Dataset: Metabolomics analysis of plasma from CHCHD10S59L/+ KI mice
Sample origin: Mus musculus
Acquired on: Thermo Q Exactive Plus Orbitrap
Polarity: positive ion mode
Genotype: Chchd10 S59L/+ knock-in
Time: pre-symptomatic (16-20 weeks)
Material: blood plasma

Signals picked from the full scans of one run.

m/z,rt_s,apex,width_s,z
770.536,444,6.6e5,5,1
280.155,445,7.0e5,5,1
74.097,445,5.7e5,1,-
172.095,445,1.2e6,6,-
838.564,445,6.1e5,13,-
84.912,446,1.7e6,6,-
363.205,446,3.3e5,4,-
86.909,446,7.5e5,4,-
115.087,447,3.4e5,5,-
810.531,448,6.9e5,4,1
76.077,448,6.7e5,6,-
812.519,448,1.6e6,4,1
756.556,448,1.3e6,5,1
74.097,448,8.6e5,8,-
842.594,448,4.1e5,6,1
752.489,449,4.0e5,4,1
61.041,449,5.6e5,8,-
776.579,449,1.3e6,8,-
786.531,449,1.3e6,4,1
820.600,450,1.6e6,6,-
86.097,450,4.1e5,1,-
164.129,450,3.3e5,5,-
840.577,451,7.0e5,5,-
804.541,451,9.0e5,10,1
856.546,451,6.8e5,5,1
821.603,451,3.6e5,4,-
777.585,451,4.5e5,8,1
820.539,452,4.1e5,5,1
817.581,452,1.6e6,7,-
830.557,452,1.5e6,7,1
162.050,452,6.2e5,5,1
96.081,452,4.9e5,5,-
86.061,453,6.0e5,3,-
273.218,453,4.7e5,6,-
321.218,453,4.6e5,6,1
748.515,453,4.3e5,3,1
178.025,453,5.1e5,6,-
806.556,453,5.4e5,15,1
804.578,454,5.2e5,6,1
363.206,454,4.5e5,2,1
